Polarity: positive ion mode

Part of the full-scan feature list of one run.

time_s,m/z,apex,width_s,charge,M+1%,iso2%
883,498.493,3.9e1,6,-,-,-
883,379.296,3.9e1,11,-,-,-
884,578.540,6.7e1,4,-,-,-
884,243.883,6.7e1,5,1,23,53
884,529.417,4.5e1,3,-,-,-
884,445.314,3.9e1,4,-,-,-
884,451.391,3.8e1,4,-,-,-
884,567.557,3.7e1,12,-,-,-
884,165.987,3.6e1,7,-,-,-
884,562.513,7.2e1,11,-,-,-
884,590.547,6.6e1,8,-,-,-
884,540.434,5.7e1,8,-,-,-
884,487.366,4.6e1,8,-,-,-
884,634.603,4.6e1,5,-,-,-
885,424.366,8.1e1,5,-,-,-
885,564.530,7.7e1,16,-,-,-
885,453.418,6.3e1,4,-,-,-
885,535.478,5.3e1,6,-,-,-
885,421.341,4.2e1,12,-,-,-
885,638.273,4.1e1,4,-,-,-
885,528.409,1.1e2,9,-,-,-
885,141.984,6.8e1,3,-,-,-
885,442.434,6.6e1,16,-,-,-
885,574.515,6.4e1,18,-,-,-
885,491.432,5.2e1,6,-,-,-
885,145.956,4.1e1,9,-,-,-
885,445.321,3.9e1,4,-,-,-
885,591.541,3.7e1,9,-,-,-
886,481.441,7.2e1,9,-,-,-
886,470.457,5.9e1,12,-,-,-
886,571.453,5.4e1,7,-,-,-
886,507.464,5.0e1,4,-,-,-
886,245.884,3.8e1,5,-,-,-
886,572.454,8.3e1,4,-,-,-
886,465.407,7.0e1,9,-,-,-
886,554.548,4.7e1,6,-,-,-
887,455.427,7.1e1,13,-,-,-
887,467.429,6.3e1,21,-,-,-
887,462.403,6.3e1,11,-,-,-
887,632.593,4.8e1,5,1,61,-
887,510.481,7.6e1,7,-,-,-
887,628.470,4.2e1,4,-,-,-
887,380.332,4.2e1,5,-,-,-
887,517.442,3.6e1,4,-,-,-
888,450.401,8.3e1,46,1,49,-
888,546.495,6.4e1,4,-,-,-
888,608.586,6.1e1,4,1,58,-
888,591.550,4.5e1,8,-,-,-
888,581.568,3.9e1,3,-,-,-
888,447.353,3.9e1,6,-,-,-
888,553.543,3.7e1,5,-,-,-
888,490.430,1.1e2,17,-,-,-
888,243.886,9.0e1,8,-,-,-
888,436.378,5.1e1,3,-,-,-
888,527.419,4.6e1,23,-,-,-
889,576.532,7.5e1,18,-,-,-
889,547.487,5.0e1,8,-,-,-
889,494.463,1.5e2,10,-,-,-
889,636.623,4.8e1,5,-,-,-
889,539.529,4.4e1,5,-,-,-
889,545.469,3.9e1,6,-,-,-
890,572.424,5.7e1,4,-,-,-
890,439.395,4.6e1,6,-,-,-
891,454.427,1.4e2,10,-,-,-
891,454.360,6.8e1,3,-,-,-
891,335.276,5.3e1,12,-,-,-
891,568.566,5.2e1,7,-,-,-
891,634.613,5.0e1,5,-,-,-
891,535.494,4.9e1,4,-,-,-
891,543.450,4.9e1,8,-,-,-
891,437.378,4.4e1,4,-,-,-
891,593.572,4.0e1,6,-,-,-
891,142.991,3.9e1,11,-,-,-
891,513.404,3.7e1,4,-,-,-
891,442.427,7.0e1,8,-,-,-
891,467.436,6.8e1,3,-,-,-
891,498.400,6.4e1,5,-,-,-
891,451.390,5.6e1,5,-,-,-
891,615.450,5.2e1,3,-,-,-
891,477.412,5.0e1,9,-,-,-
891,423.337,4.2e1,3,-,-,-
892,401.284,4.5e1,7,-,-,-
892,551.530,4.4e1,7,-,-,-
892,648.624,4.3e1,9,-,-,-
892,614.475,1.2e2,3,-,-,-
892,479.430,7.8e1,23,-,-,-
892,577.533,4.8e1,16,-,-,-
893,452.413,1.4e2,5,-,-,-
893,560.498,7.0e1,5,-,-,-
893,599.419,6.4e1,4,-,-,-
893,512.503,4.5e1,9,-,-,-
893,499.398,4.3e1,9,-,-,-
893,449.380,4.1e1,8,-,-,-
893,443.333,3.8e1,8,-,-,-
894,552.536,9.2e1,16,1,47,-
894,467.427,7.6e1,7,-,-,-
894,462.402,6.6e1,4,-,-,-
894,778.482,5.4e1,6,-,-,-
894,605.564,4.9e1,8,-,-,-
894,245.882,4.6e1,3,-,-,-
